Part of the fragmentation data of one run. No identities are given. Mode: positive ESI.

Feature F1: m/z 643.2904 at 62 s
149.0233 94
205.0824 93
206.0888 60
274.2768 72
275.2764 44
313.1437 468
314.1486 469
330.1698 107
331.1775 97
365.1362 999
643.2932 225

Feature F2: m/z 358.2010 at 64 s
59.0617 71
88.1123 44
115.0415 52
149.0207 45
173.1339 50
193.1245 40
205.0830 50
253.1457 69
256.9641 432
281.2133 141
309.2122 205
309.2462 130
313.1420 134
323.2518 79
341.0930 999
341.1842 55
341.2317 159
341.2671 127
358.2045 669

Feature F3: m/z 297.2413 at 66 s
95.0820 53
149.0233 927
150.0264 999
205.0851 96
206.0893 247
219.2024 82
265.1752 43
265.2200 92
279.2315 236
280.1608 549

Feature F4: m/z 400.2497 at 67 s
85.0271 32
88.1128 655
119.0860 31
133.0636 103
187.1120 43
199.0704 65
200.0759 30
233.1164 110
299.1593 56
300.1633 96
337.1839 39
365.3050 42
383.1848 61
383.2794 56
383.3132 28
400.2503 999

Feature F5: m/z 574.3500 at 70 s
149.0217 165
205.0880 192
279.1572 592
296.1806 64
296.2581 132
385.2733 85
391.2964 27
515.2698 176
515.2938 65
574.3463 999

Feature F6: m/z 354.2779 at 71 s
87.0408 62
88.1135 999
133.0638 76
187.1111 75
253.1452 158
271.9288 145
273.2291 55
319.2610 138
336.2650 61
337.1791 182
337.2135 51
337.2302 91
337.2713 61
337.2871 91
354.2769 953

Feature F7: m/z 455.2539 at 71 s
59.0625 424
119.0878 50
263.1270 24
321.1682 40
455.2541 999

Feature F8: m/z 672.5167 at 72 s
274.2726 999
509.1994 42
531.2467 84
590.3233 337
612.3079 41
655.3183 235
672.5191 141

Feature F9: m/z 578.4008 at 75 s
184.0727 256
451.1727 62
520.3394 999
561.2810 90
578.3923 227

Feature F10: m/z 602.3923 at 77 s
184.0721 283
526.3358 52
544.3374 999
602.3890 267

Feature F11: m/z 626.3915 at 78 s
184.0738 196
503.1870 52
505.1974 59
550.3307 41
566.2560 42
568.3390 999
626.3841 174

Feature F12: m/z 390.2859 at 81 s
73.0672 94
95.0870 108
129.0487 146
143.0701 333
149.1313 135
167.0575 95
171.0991 132
181.1559 124
185.1077 175
213.1060 107
213.1838 295
227.2013 152
249.1956 116
253.1689 117
291.2168 141
291.2344 220
295.2320 221
309.2062 194
309.2382 97
323.2147 215
323.2555 594
323.2811 99
341.2380 999
341.2630 519
355.2521 468
355.2824 918
373.2555 832
373.2998 142

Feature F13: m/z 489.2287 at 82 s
59.0628 255
105.0721 39
119.0851 27
120.0903 20
249.1081 22
279.1045 25
415.2072 11
416.2218 57
429.2469 22
431.1790 17
472.2720 115
472.3080 20
489.2235 999

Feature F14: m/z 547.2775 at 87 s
59.0623 92
119.0845 40
133.0838 25
184.0729 467
185.0751 101
403.2276 20
404.2390 47
529.3369 29
529.3608 40
530.3754 197
547.2811 999

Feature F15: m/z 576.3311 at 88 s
88.1127 629
149.0224 258
150.0274 223
164.0162 123
205.0844 326
206.0836 267
207.0932 124
279.1590 409
280.1622 524
281.1664 326
283.1764 157
313.2690 127
387.2784 208
413.2951 244
435.2600 320
455.1805 286
455.2035 225
459.2439 118
479.3924 349
479.4159 168
496.4239 999
516.2204 152
516.2381 163
517.2887 240
517.3464 245
518.3214 704
533.2083 194
559.3123 136

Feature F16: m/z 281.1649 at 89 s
122.0309 42
149.0220 597
150.0249 913
151.0270 999
205.0875 69
206.0907 101
207.0932 206
281.1638 348

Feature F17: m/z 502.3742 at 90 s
88.1136 65
119.0840 64
121.0610 51
133.0847 90
135.0779 59
165.0932 74
177.1147 50
189.1619 85
205.1609 43
209.1224 43
247.2045 79
291.2304 148
319.2784 54
335.2598 54
359.2046 378
361.2755 91
443.2730 165
467.3733 43
485.2935 329
485.3467 999

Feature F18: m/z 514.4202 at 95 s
89.0608 32
90.0594 11
100.1101 8
119.0873 11
133.0845 55
134.0878 28
135.0892 7
177.1104 33
178.0989 8
221.1374 7
239.1478 10
240.1507 8
327.2025 43
328.2024 102
329.2061 161
406.2387 10
406.2553 10
414.7620 40
415.2172 13
447.3278 8
456.2867 8
479.3509 8
479.4065 14
497.3850 45
514.4196 999

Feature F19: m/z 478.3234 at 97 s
88.1127 27
163.0066 41
165.0285 34
183.0390 33
229.0047 44
230.0117 37
271.2063 22
321.0191 41
321.0412 25
337.2738 37
377.0917 51
405.1286 102
419.2585 45
433.1552 70
436.1707 143
443.3235 32
460.2736 36
461.1855 475
478.3300 999

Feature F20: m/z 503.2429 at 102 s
59.0625 115
104.1088 19
105.0707 48
119.0505 15
119.0848 107
133.0613 12
249.1097 49
263.1296 17
314.2811 35
383.1879 42
399.2581 13
400.2553 24
406.3548 17
415.2018 32
442.9344 11
443.2691 16
443.2899 22
444.2790 275
460.2637 22
486.3414 52
486.3730 20
503.2445 999

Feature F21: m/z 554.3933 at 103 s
184.0728 100
478.3279 54
496.3397 999
554.3898 164

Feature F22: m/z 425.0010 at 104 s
89.0613 118
133.0846 219
177.1115 65
239.1488 999
240.1536 214
407.3347 372
408.2670 54
408.3358 241

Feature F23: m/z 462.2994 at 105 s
184.1440 20
215.1479 25
223.0527 16
244.9980 12
279.1131 16
290.2834 63
308.2935 99
313.2671 24
333.0629 34
336.1808 15
341.0194 41
343.1953 57
378.0927 18
389.1206 23
389.1389 17
389.1627 13
402.1397 19
402.2333 34
427.2618 14
427.3068 112
429.0831 39
434.1497 51
444.2906 86
445.1210 40
445.1942 239
445.2278 27
445.3009 34
462.2993 999

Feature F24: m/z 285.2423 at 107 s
57.0792 80
81.0733 64
95.0832 138
109.1029 222
121.0161 195
134.1106 82
137.0069 124
142.0841 506
151.1454 44
155.0326 441
181.0160 191
184.0960 432
201.1273 176
203.0894 504
207.2062 51
226.9939 107
228.9936 80
229.1099 482
235.2093 271
243.1380 55
249.1800 112
253.2155 451
253.2319 253
267.2672 231
285.2391 999

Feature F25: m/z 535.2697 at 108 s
59.0636 318
104.1086 53
119.0856 167
120.0897 54
256.9642 46
344.1959 43
435.1728 139
476.2219 101
518.2642 999
533.5919 100

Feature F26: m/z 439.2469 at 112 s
135.0809 82
161.1346 40
207.1014 50
263.1294 72
305.1723 48
319.1932 750
320.2029 38
379.2189 144
439.2478 999

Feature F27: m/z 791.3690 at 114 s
283.2810 43
457.1486 999
513.2112 927
791.3696 612

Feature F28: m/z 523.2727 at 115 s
59.0628 150
104.1077 83
105.1077 38
184.0720 511
185.0755 148
340.2997 44
401.1852 23
505.3494 317
521.6866 30
523.2693 999

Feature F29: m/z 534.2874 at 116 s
119.0860 196
383.1856 48
397.1791 58
474.2697 85
475.2708 407
517.2558 999

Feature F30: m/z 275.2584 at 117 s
67.0596 57
98.9727 116
107.0740 140
109.1003 49
112.9888 74
143.0818 56
149.0354 86
154.9769 58
158.0200 88
184.0719 95
192.9633 97
256.9635 918
275.2577 999

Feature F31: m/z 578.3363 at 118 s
88.1121 209
184.0719 14
228.9964 9
279.1569 12
282.2760 43
300.2894 54
435.1758 65
449.1555 23
457.1988 28
491.2282 9
525.8993 10
533.2723 16
548.2947 11
560.3205 11
561.2881 11
578.3342 999

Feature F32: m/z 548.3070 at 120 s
119.0855 309
133.0642 67
263.1267 105
307.1164 39
397.2014 123
411.1776 70
489.2374 159
531.2733 929
548.3075 999

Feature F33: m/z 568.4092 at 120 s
184.0721 103
492.3440 67
510.3552 999
568.4078 164

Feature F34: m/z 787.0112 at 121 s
473.2621 264
510.3550 54
532.3338 999
533.3334 65
787.0112 416

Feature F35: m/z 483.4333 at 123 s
89.0604 188
133.0861 249
134.0896 98
177.1119 123
178.1176 58
239.1500 43
283.1757 999
284.1790 981
466.3824 665

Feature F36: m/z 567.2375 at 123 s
59.0630 122
301.1473 12
393.3003 10
526.2172 19
526.2418 50
565.4277 8
565.4563 12
567.2408 999

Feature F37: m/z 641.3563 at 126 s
111.0918 521
153.1364 50
464.3653 23
605.3737 35
624.4619 24
641.3551 999

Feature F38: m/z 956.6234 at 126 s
426.3560 999
956.6122 171

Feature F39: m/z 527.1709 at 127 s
133.0846 19
223.0525 25
272.2093 17
327.2027 30
328.2034 26
398.0644 36
454.1234 83
457.1554 38
471.1111 90
510.1887 409
510.4046 17
527.1663 999

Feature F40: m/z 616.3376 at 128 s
86.0719 138
86.0962 12
184.0711 6
453.2029 6
465.2358 10
475.3250 9
475.3459 26
475.3683 7
531.2983 10
534.3340 6
557.1622 34
557.2653 11
581.4032 17
581.4229 7
599.3781 11
599.4315 7
616.3452 999

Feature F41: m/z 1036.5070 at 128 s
397.1999 64
531.2737 999
548.3008 522
1036.5120 469

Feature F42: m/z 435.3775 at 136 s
59.0623 141
117.0109 20
135.0225 15
147.0220 14
165.0283 43
183.0393 67
229.0016 181
295.1939 69
301.2064 16
353.1576 21
353.2452 17
354.2622 18
375.2941 29
377.1163 14
377.2000 196
377.2794 18
379.1077 45
386.3195 18
394.1822 20
399.3143 14
400.3312 23
403.2802 13
417.1549 24
417.2532 14
417.3339 67
417.3738 17
418.2785 23
435.3714 999

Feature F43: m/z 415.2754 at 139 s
119.0851 122
295.1932 999
296.1970 49
355.2166 227
355.2479 78
415.2812 75

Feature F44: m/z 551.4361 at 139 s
119.0849 166
120.0888 69
184.0727 202
185.0789 54
237.1641 71
238.1717 57
254.1582 47
295.1932 576
309.1297 85
413.1815 45
431.1089 93
491.1389 55
533.3346 69
533.3840 40
534.2913 999

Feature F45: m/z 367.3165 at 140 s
88.1124 999
89.1157 312
149.0244 45
322.3106 72
349.3138 97

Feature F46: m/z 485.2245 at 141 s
59.0642 27
151.0508 16
215.1399 49
217.0957 22
223.0507 54
241.0560 31
271.2035 54
279.1147 112
297.1247 43
324.3130 27
324.3294 138
335.1799 49
373.0887 19
373.1109 45
427.3788 118
429.1584 387
485.2186 999

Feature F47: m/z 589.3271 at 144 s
59.0623 106
311.2535 22
459.3047 42
531.2627 7
571.3559 12
587.4337 6
589.3271 999

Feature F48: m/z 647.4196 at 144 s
59.0624 49
104.1065 6
117.0988 6
154.1015 6
261.1315 6
301.1403 18
305.2370 6
369.1950 12
369.2530 11
459.3076 141
484.3734 18
487.2916 17
503.2594 8
506.2902 13
506.3493 21
546.3505 109
549.3699 11
553.2538 11
562.3265 64
571.3593 55
587.3300 20
587.4703 6
589.3415 20
589.3693 17
630.4221 15
647.4182 999

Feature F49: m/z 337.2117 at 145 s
59.0624 999
279.0947 46
337.2125 805

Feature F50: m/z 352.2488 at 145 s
59.0614 40
67.0521 49
74.0974 999
81.0692 104
149.0264 89
189.1660 41
279.0875 226
334.2814 55
335.2343 248
335.2819 55
335.2950 352

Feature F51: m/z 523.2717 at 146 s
59.0628 108
86.0959 12
147.1180 12
184.0708 34
184.0889 10
185.0778 10
211.0930 18
223.1444 15
235.1446 18
235.1587 16
331.1624 37
365.2581 10
379.0981 10
403.2103 233
459.2261 11
460.2355 16
461.2306 11
463.1418 49
463.1757 11
463.2070 22
463.2230 70
463.2597 25
463.2889 14
479.2318 17
492.7892 23
506.3488 26
523.2717 999

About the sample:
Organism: Mus musculus
Study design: Tibialis anterior muscle from wild type mice and mdx/mTR mice, a model of muscular dystrophy, was profiled by metabolomics and shotgun lipidomics. The two genotype groups (6 mice each) are compared.
Method: positive mode
Material: tibialis anterior skeletal muscle
Health: muscular dystrophy model
Genotype: mdx/mTR mutant
Study: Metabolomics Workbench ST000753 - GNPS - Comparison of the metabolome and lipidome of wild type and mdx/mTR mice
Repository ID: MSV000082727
